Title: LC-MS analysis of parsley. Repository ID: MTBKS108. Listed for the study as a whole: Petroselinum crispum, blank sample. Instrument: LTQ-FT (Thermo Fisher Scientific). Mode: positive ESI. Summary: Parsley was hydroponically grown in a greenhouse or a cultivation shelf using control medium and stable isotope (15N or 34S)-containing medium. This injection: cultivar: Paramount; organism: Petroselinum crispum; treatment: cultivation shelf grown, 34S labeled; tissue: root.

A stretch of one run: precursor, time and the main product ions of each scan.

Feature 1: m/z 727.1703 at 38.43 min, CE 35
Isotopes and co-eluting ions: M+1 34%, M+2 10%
| m/z | rel. int. |
|---|---|
| 271.162 | 4 |
| 302.052 | 2 |
| 317.212 | 100 |
| 359.287 | 8 |
| 433.327 | 5 |
| 461.294 | 3 |
| 479.173 | 69 |
| 529.372 | 3 |
| 547.195 | 5 |
| 565.239 | 22 |
| 595.243 | 6 |
| 708.368 | 5 |
| 709.346 | 4 |

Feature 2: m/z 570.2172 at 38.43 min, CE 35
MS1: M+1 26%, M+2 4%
| m/z | rel. int. |
|---|---|
| 201.043 | 11 |
| 219.077 | 17 |
| 249.016 | 9 |
| 271.167 | 17 |
| 307.256 | 5 |
| 311.179 | 7 |
| 324.676 | 8 |
| 337.201 | 9 |
| 343.204 | 5 |
| 345.342 | 5 |
| 355.136 | 14 |
| 372.985 | 100 |
| 389.291 | 7 |
| 394.084 | 6 |
| 407.358 | 9 |
| 412.250 | 15 |
| 417.244 | 8 |
| 423.330 | 7 |
| 445.346 | 4 |
| 446.841 | 4 |
| 479.099 | 6 |
| 493.862 | 5 |
| 497.084 | 9 |
| 504.820 | 5 |
| 511.227 | 26 |
| 525.610 | 5 |
| 533.483 | 9 |
| 534.439 | 6 |
| 537.454 | 13 |
| 539.299 | 5 |
| 540.223 | 11 |
| 542.416 | 4 |
| 543.962 | 7 |
| 551.350 | 21 |
| 552.334 | 28 |
| 561.006 | 12 |

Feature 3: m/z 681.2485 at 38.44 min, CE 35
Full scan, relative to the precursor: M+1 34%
| m/z | rel. int. |
|---|---|
| 231.250 | 2 |
| 249.168 | 100 |
| 288.320 | 3 |
| 363.209 | 23 |
| 380.453 | 17 |
| 381.207 | 25 |
| 429.866 | 2 |
| 435.313 | 3 |
| 524.047 | 2 |
| 534.543 | 3 |
| 542.512 | 9 |
| 543.177 | 26 |
| 548.759 | 3 |
| 566.609 | 2 |
| 578.108 | 3 |
| 615.360 | 2 |
| 645.387 | 5 |
| 650.365 | 9 |
| 662.340 | 8 |
| 663.391 | 24 |

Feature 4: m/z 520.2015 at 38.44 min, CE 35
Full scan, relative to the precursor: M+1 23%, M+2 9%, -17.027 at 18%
| m/z | rel. int. |
|---|---|
| 161.025 | 53 |
| 162.137 | 25 |
| 203.127 | 12 |
| 204.079 | 12 |
| 237.186 | 6 |
| 253.164 | 9 |
| 273.150 | 79 |
| 315.182 | 7 |
| 317.288 | 6 |
| 322.966 | 12 |
| 324.063 | 23 |
| 325.020 | 7 |
| 340.878 | 100 |
| 341.908 | 81 |
| 345.229 | 85 |
| 359.317 | 6 |
| 380.272 | 7 |
| 397.226 | 7 |
| 398.333 | 7 |
| 401.131 | 8 |
| 411.121 | 4 |
| 430.713 | 5 |
| 437.654 | 10 |
| 440.450 | 8 |
| 455.826 | 6 |
| 467.155 | 7 |
| 475.354 | 6 |
| 485.316 | 40 |
| 486.213 | 10 |
| 491.276 | 7 |
| 502.354 | 28 |
| 503.323 | 81 |
| 504.393 | 6 |
| 508.863 | 14 |
| 509.661 | 6 |
| 511.927 | 10 |

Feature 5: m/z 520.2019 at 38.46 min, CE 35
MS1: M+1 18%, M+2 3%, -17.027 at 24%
| m/z | rel. int. |
|---|---|
| 156.988 | 3 |
| 160.975 | 43 |
| 162.941 | 2 |
| 203.115 | 13 |
| 237.189 | 5 |
| 322.009 | 3 |
| 323.139 | 12 |
| 325.083 | 10 |
| 339.853 | 3 |
| 340.909 | 100 |
| 348.146 | 2 |
| 357.317 | 2 |
| 358.251 | 2 |
| 391.214 | 3 |
| 467.264 | 2 |
| 484.260 | 2 |
| 485.190 | 10 |
| 501.557 | 7 |
| 502.467 | 15 |

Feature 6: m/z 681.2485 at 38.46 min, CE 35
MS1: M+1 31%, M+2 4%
| m/z | rel. int. |
|---|---|
| 249.129 | 100 |
| 362.393 | 2 |
| 363.204 | 21 |
| 379.406 | 3 |
| 381.013 | 46 |
| 411.388 | 3 |
| 429.823 | 2 |
| 512.320 | 2 |
| 519.358 | 5 |
| 542.692 | 3 |
| 543.317 | 23 |
| 557.961 | 3 |
| 558.626 | 2 |
| 635.080 | 3 |
| 640.737 | 5 |
| 650.401 | 9 |
| 662.521 | 4 |
| 663.407 | 17 |

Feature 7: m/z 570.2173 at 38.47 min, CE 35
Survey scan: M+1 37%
| m/z | rel. int. |
|---|---|
| 175.073 | 12 |
| 177.058 | 12 |
| 207.098 | 12 |
| 219.056 | 29 |
| 231.129 | 10 |
| 249.234 | 11 |
| 271.226 | 44 |
| 302.130 | 11 |
| 311.204 | 17 |
| 325.164 | 10 |
| 341.159 | 12 |
| 343.279 | 29 |
| 355.240 | 49 |
| 372.673 | 76 |
| 373.288 | 92 |
| 390.661 | 12 |
| 394.272 | 9 |
| 406.977 | 23 |
| 408.127 | 10 |
| 484.559 | 11 |
| 488.485 | 9 |
| 497.412 | 17 |
| 505.391 | 18 |
| 506.443 | 9 |
| 511.575 | 14 |
| 512.276 | 11 |
| 525.267 | 14 |
| 526.312 | 14 |
| 531.412 | 28 |
| 532.551 | 10 |
| 533.340 | 21 |
| 543.854 | 13 |
| 548.457 | 16 |
| 551.206 | 76 |
| 552.435 | 100 |
| 560.886 | 21 |

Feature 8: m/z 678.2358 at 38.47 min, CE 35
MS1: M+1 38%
| m/z | rel. int. |
|---|---|
| 305.994 | 12 |
| 347.245 | 21 |
| 391.259 | 32 |
| 414.090 | 14 |
| 423.875 | 18 |
| 429.467 | 18 |
| 433.280 | 38 |
| 461.219 | 18 |
| 462.358 | 41 |
| 485.164 | 16 |
| 488.502 | 17 |
| 501.472 | 28 |
| 502.388 | 26 |
| 515.351 | 25 |
| 525.110 | 22 |
| 527.067 | 13 |
| 528.518 | 22 |
| 535.312 | 47 |
| 543.148 | 34 |
| 549.267 | 39 |
| 560.529 | 26 |
| 576.243 | 23 |
| 588.659 | 35 |
| 594.419 | 32 |
| 595.973 | 25 |
| 600.621 | 18 |
| 603.463 | 18 |
| 617.508 | 55 |
| 630.032 | 60 |
| 633.219 | 77 |
| 640.159 | 24 |
| 642.405 | 24 |
| 656.575 | 15 |
| 659.424 | 100 |
| 660.314 | 98 |
| 661.429 | 13 |

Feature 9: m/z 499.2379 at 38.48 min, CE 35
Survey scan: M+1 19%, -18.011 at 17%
| m/z | rel. int. |
|---|---|
| 160.961 | 6 |
| 230.988 | 3 |
| 239.249 | 3 |
| 246.959 | 3 |
| 253.992 | 4 |
| 286.922 | 4 |
| 320.942 | 5 |
| 333.059 | 6 |
| 335.138 | 29 |
| 337.045 | 5 |
| 357.975 | 4 |
| 359.415 | 3 |
| 364.307 | 8 |
| 370.321 | 4 |
| 376.402 | 4 |
| 381.267 | 4 |
| 382.312 | 4 |
| 391.375 | 3 |
| 396.446 | 14 |
| 397.375 | 4 |
| 413.399 | 5 |
| 416.065 | 3 |
| 417.001 | 5 |
| 424.142 | 9 |
| 426.413 | 25 |
| 427.384 | 9 |
| 441.445 | 5 |
| 451.200 | 4 |
| 452.328 | 6 |
| 455.383 | 8 |
| 462.519 | 5 |
| 463.434 | 17 |
| 474.864 | 3 |
| 480.575 | 49 |
| 481.438 | 100 |
| 490.063 | 4 |

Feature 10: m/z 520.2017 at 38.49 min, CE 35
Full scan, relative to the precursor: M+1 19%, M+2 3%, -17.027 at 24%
| m/z | rel. int. |
|---|---|
| 161.059 | 42 |
| 172.949 | 3 |
| 203.060 | 15 |
| 237.117 | 7 |
| 244.990 | 5 |
| 305.110 | 3 |
| 322.114 | 4 |
| 323.102 | 12 |
| 324.906 | 10 |
| 339.784 | 7 |
| 340.404 | 17 |
| 341.022 | 100 |
| 358.372 | 3 |
| 456.337 | 3 |
| 484.930 | 8 |
| 487.207 | 2 |
| 498.383 | 2 |
| 501.351 | 4 |
| 502.400 | 17 |
| 503.195 | 2 |

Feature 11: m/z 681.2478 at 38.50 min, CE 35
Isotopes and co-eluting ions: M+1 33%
| m/z | rel. int. |
|---|---|
| 249.186 | 100 |
| 363.180 | 17 |
| 380.063 | 5 |
| 380.978 | 39 |
| 411.216 | 5 |
| 429.897 | 2 |
| 525.443 | 3 |
| 543.176 | 27 |
| 550.039 | 2 |
| 650.400 | 15 |
| 662.222 | 2 |
| 663.402 | 11 |

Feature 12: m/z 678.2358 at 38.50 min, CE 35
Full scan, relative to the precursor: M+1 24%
| m/z | rel. int. |
|---|---|
| 257.157 | 39 |
| 327.001 | 38 |
| 444.448 | 30 |
| 471.849 | 20 |
| 480.248 | 32 |
| 494.395 | 44 |
| 497.788 | 37 |
| 498.563 | 20 |
| 501.440 | 54 |
| 502.331 | 43 |
| 508.349 | 27 |
| 522.767 | 20 |
| 530.913 | 52 |
| 531.606 | 24 |
| 533.790 | 43 |
| 548.750 | 23 |
| 549.476 | 30 |
| 554.457 | 37 |
| 559.450 | 33 |
| 562.660 | 45 |
| 577.059 | 56 |
| 587.767 | 87 |
| 591.021 | 28 |
| 593.950 | 26 |
| 598.218 | 37 |
| 616.502 | 48 |
| 629.887 | 63 |
| 631.455 | 27 |
| 633.338 | 46 |
| 634.593 | 46 |
| 637.682 | 49 |
| 642.222 | 50 |
| 653.133 | 26 |
| 659.200 | 20 |
| 660.466 | 75 |
| 665.578 | 100 |

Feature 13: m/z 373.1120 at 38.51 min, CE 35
| m/z | rel. int. |
|---|---|
| 137.059 | 3 |
| 179.140 | 5 |
| 197.132 | 4 |
| 211.106 | 12 |
| 218.965 | 19 |
| 249.005 | 2 |
| 283.197 | 3 |
| 313.195 | 8 |
| 325.187 | 12 |
| 327.143 | 5 |
| 328.199 | 3 |
| 329.380 | 2 |
| 337.160 | 2 |
| 343.056 | 64 |
| 355.128 | 100 |
| 363.392 | 3 |

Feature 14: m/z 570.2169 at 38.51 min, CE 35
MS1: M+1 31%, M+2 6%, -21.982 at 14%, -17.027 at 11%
| m/z | rel. int. |
|---|---|
| 219.210 | 8 |
| 254.119 | 4 |
| 271.039 | 11 |
| 281.774 | 4 |
| 291.215 | 7 |
| 292.119 | 4 |
| 327.310 | 5 |
| 341.139 | 4 |
| 343.016 | 20 |
| 354.999 | 25 |
| 369.844 | 6 |
| 371.288 | 5 |
| 373.025 | 100 |
| 379.152 | 5 |
| 392.300 | 4 |
| 407.264 | 6 |
| 409.055 | 5 |
| 413.055 | 5 |
| 415.166 | 6 |
| 437.144 | 10 |
| 453.841 | 15 |
| 471.544 | 5 |
| 488.480 | 9 |
| 497.037 | 14 |
| 511.564 | 17 |
| 512.398 | 6 |
| 522.076 | 7 |
| 526.630 | 6 |
| 533.379 | 4 |
| 542.938 | 8 |
| 547.436 | 7 |
| 551.288 | 21 |
| 552.273 | 35 |
| 555.486 | 8 |
| 558.403 | 9 |
| 560.387 | 8 |

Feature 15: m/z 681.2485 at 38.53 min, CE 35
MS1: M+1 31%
| m/z | rel. int. |
|---|---|
| 249.106 | 100 |
| 363.056 | 22 |
| 381.231 | 27 |
| 411.321 | 4 |
| 525.448 | 2 |
| 543.135 | 36 |
| 615.246 | 2 |
| 650.344 | 13 |
| 662.506 | 5 |
| 663.289 | 11 |

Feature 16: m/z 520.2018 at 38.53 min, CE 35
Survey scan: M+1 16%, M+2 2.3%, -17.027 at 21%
| m/z | rel. int. |
|---|---|
| 161.033 | 36 |
| 203.058 | 9 |
| 237.161 | 2 |
| 322.787 | 9 |
| 324.967 | 9 |
| 340.876 | 100 |
| 343.204 | 3 |
| 380.396 | 2 |
| 391.323 | 3 |
| 485.065 | 4 |
| 494.938 | 2 |
| 501.599 | 7 |
| 502.402 | 17 |
| 503.180 | 2 |

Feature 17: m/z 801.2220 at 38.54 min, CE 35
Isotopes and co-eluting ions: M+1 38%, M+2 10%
| m/z | rel. int. |
|---|---|
| 286.034 | 9 |
| 301.239 | 100 |

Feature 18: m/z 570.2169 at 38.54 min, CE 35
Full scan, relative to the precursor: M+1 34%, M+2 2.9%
| m/z | rel. int. |
|---|---|
| 270.745 | 5 |
| 275.997 | 4 |
| 322.180 | 4 |
| 323.157 | 5 |
| 343.172 | 7 |
| 355.331 | 34 |
| 365.255 | 3 |
| 372.932 | 100 |
| 389.104 | 4 |
| 407.257 | 13 |
| 412.286 | 6 |
| 435.278 | 3 |
| 440.371 | 6 |
| 455.190 | 3 |
| 463.186 | 5 |
| 470.700 | 4 |
| 477.499 | 7 |
| 489.061 | 5 |
| 491.389 | 10 |
| 495.069 | 8 |
| 511.272 | 7 |
| 512.538 | 5 |
| 513.595 | 3 |
| 521.833 | 10 |
| 524.079 | 5 |
| 526.496 | 6 |
| 528.972 | 3 |
| 533.110 | 7 |
| 534.060 | 19 |
| 539.453 | 9 |
| 540.299 | 5 |
| 550.055 | 4 |
| 551.389 | 28 |
| 552.302 | 49 |
| 554.371 | 3 |
| 560.819 | 15 |

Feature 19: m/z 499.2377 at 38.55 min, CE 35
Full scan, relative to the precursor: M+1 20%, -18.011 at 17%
| m/z | rel. int. |
|---|---|
| 158.849 | 6 |
| 161.089 | 5 |
| 283.173 | 2 |
| 319.023 | 6 |
| 323.123 | 3 |
| 324.132 | 6 |
| 332.168 | 3 |
| 333.198 | 7 |
| 335.238 | 36 |
| 337.358 | 5 |
| 365.370 | 3 |
| 367.183 | 4 |
| 375.144 | 4 |
| 375.946 | 4 |
| 380.018 | 5 |
| 382.100 | 8 |
| 396.409 | 8 |
| 397.454 | 5 |
| 408.100 | 3 |
| 415.268 | 4 |
| 416.152 | 6 |
| 418.406 | 3 |
| 425.487 | 7 |
| 426.442 | 4 |
| 434.182 | 5 |
| 437.129 | 3 |
| 438.421 | 6 |
| 439.261 | 4 |
| 445.328 | 7 |
| 455.181 | 10 |
| 462.789 | 9 |
| 463.465 | 7 |
| 467.108 | 3 |
| 480.392 | 36 |
| 481.416 | 100 |
| 490.402 | 11 |

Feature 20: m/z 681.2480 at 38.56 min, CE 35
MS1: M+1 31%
| m/z | rel. int. |
|---|---|
| 249.145 | 100 |
| 332.195 | 2 |
| 345.273 | 3 |
| 363.073 | 16 |
| 379.951 | 2 |
| 380.999 | 29 |
| 525.206 | 3 |
| 543.092 | 32 |
| 650.184 | 10 |
| 662.760 | 9 |
| 663.516 | 13 |

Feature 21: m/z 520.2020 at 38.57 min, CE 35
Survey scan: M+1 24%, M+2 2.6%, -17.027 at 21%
| m/z | rel. int. |
|---|---|
| 161.043 | 38 |
| 203.107 | 10 |
| 245.126 | 2 |
| 305.004 | 2 |
| 322.922 | 12 |
| 324.993 | 7 |
| 340.234 | 13 |
| 340.906 | 100 |
| 358.203 | 4 |
| 391.299 | 3 |
| 400.247 | 2 |
| 440.148 | 2 |
| 485.245 | 4 |
| 501.259 | 7 |
| 502.415 | 15 |
| 511.986 | 3 |

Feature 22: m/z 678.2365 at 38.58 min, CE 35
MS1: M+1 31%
| m/z | rel. int. |
|---|---|
| 217.140 | 15 |
| 273.116 | 11 |
| 281.010 | 34 |
| 334.875 | 15 |
| 387.433 | 12 |
| 391.308 | 11 |
| 405.312 | 15 |
| 406.212 | 11 |
| 427.241 | 12 |
| 435.193 | 10 |
| 438.329 | 15 |
| 450.033 | 11 |
| 450.996 | 13 |
| 479.992 | 16 |
| 515.683 | 11 |
| 529.872 | 11 |
| 546.194 | 15 |
| 549.468 | 24 |
| 554.393 | 16 |
| 556.055 | 12 |
| 567.788 | 20 |
| 586.663 | 53 |
| 589.791 | 15 |
| 593.960 | 25 |
| 603.260 | 34 |
| 610.521 | 16 |
| 611.713 | 39 |
| 629.797 | 67 |
| 631.485 | 23 |
| 633.318 | 29 |
| 634.417 | 31 |
| 641.354 | 31 |
| 642.144 | 19 |
| 645.624 | 52 |
| 659.603 | 100 |
| 660.371 | 48 |

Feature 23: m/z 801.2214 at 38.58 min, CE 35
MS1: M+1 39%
| m/z | rel. int. |
|---|---|
| 258.068 | 2 |
| 286.144 | 9 |
| 301.118 | 100 |
| 757.327 | 3 |

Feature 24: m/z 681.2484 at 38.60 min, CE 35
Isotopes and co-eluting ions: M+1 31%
| m/z | rel. int. |
|---|---|
| 249.108 | 100 |
| 345.214 | 2 |
| 363.131 | 17 |
| 380.311 | 3 |
| 381.054 | 33 |
| 411.311 | 2 |
| 525.354 | 4 |
| 543.226 | 31 |
| 650.493 | 9 |
| 663.375 | 11 |

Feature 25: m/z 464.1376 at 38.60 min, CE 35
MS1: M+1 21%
| m/z | rel. int. |
|---|---|
| 213.102 | 18 |
| 215.030 | 3 |
| 284.855 | 3 |
| 302.051 | 100 |
| 303.220 | 7 |
| 375.160 | 2 |
| 377.233 | 6 |
| 445.223 | 3 |
| 446.330 | 3 |

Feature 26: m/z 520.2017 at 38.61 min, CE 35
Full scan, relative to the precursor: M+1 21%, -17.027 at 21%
| m/z | rel. int. |
|---|---|
| 161.055 | 36 |
| 164.107 | 2 |
| 203.076 | 11 |
| 213.113 | 3 |
| 237.163 | 3 |
| 258.103 | 3 |
| 272.025 | 2 |
| 272.842 | 3 |
| 305.226 | 3 |
| 323.152 | 17 |
| 325.040 | 11 |
| 326.843 | 3 |
| 337.325 | 2 |
| 340.256 | 15 |
| 340.995 | 100 |
| 358.351 | 4 |
| 366.217 | 2 |
| 385.828 | 3 |
| 387.354 | 2 |
| 388.119 | 3 |
| 391.324 | 6 |
| 402.977 | 2 |
| 424.914 | 3 |
| 453.956 | 2 |
| 458.169 | 3 |
| 459.387 | 3 |
| 467.145 | 5 |
| 471.550 | 7 |
| 484.279 | 3 |
| 485.276 | 8 |
| 494.376 | 4 |
| 501.411 | 12 |
| 502.231 | 28 |
| 503.100 | 7 |
| 510.930 | 7 |
| 511.914 | 5 |

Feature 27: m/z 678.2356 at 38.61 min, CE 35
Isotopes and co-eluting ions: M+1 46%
| m/z | rel. int. |
|---|---|
| 255.154 | 18 |
| 327.273 | 31 |
| 351.120 | 13 |
| 356.265 | 30 |
| 365.360 | 10 |
| 397.062 | 12 |
| 419.043 | 15 |
| 427.506 | 10 |
| 449.333 | 10 |
| 469.274 | 14 |
| 482.391 | 14 |
| 502.419 | 11 |
| 507.152 | 17 |
| 508.280 | 20 |
| 515.353 | 14 |
| 516.057 | 26 |
| 527.595 | 27 |
| 530.549 | 13 |
| 533.516 | 13 |
| 541.363 | 11 |
| 545.858 | 31 |
| 549.215 | 40 |
| 563.575 | 12 |
| 567.502 | 13 |
| 592.373 | 14 |
| 613.791 | 46 |
| 629.958 | 23 |
| 633.499 | 25 |
| 634.457 | 24 |
| 635.659 | 45 |
| 640.238 | 22 |
| 648.888 | 13 |
| 659.889 | 83 |
| 660.498 | 63 |
| 661.579 | 100 |
| 663.242 | 39 |

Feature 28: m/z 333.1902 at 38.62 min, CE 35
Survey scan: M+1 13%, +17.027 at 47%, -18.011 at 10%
| m/z | rel. int. |
|---|---|
| 135.101 | 15 |
| 144.924 | 8 |
| 147.076 | 2 |
| 155.142 | 2 |
| 158.992 | 2 |
| 162.948 | 7 |
| 177.148 | 2 |
| 183.047 | 2 |
| 201.130 | 3 |
| 215.126 | 2 |
| 219.150 | 4 |
| 243.156 | 6 |
| 249.114 | 6 |
| 261.224 | 16 |
| 279.174 | 48 |
| 297.119 | 88 |
| 315.128 | 100 |

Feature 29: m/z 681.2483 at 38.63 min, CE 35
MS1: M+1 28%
| m/z | rel. int. |
|---|---|
| 249.145 | 100 |
| 332.202 | 3 |
| 363.162 | 24 |
| 380.182 | 8 |
| 381.047 | 42 |
| 543.213 | 36 |
| 645.460 | 4 |
| 650.491 | 15 |
| 662.273 | 4 |
| 663.383 | 16 |

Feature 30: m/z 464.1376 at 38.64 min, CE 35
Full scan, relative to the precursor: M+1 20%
| m/z | rel. int. |
|---|---|
| 212.999 | 17 |
| 215.021 | 3 |
| 302.054 | 100 |
| 303.234 | 7 |
| 377.226 | 8 |
| 445.218 | 4 |
| 446.207 | 4 |
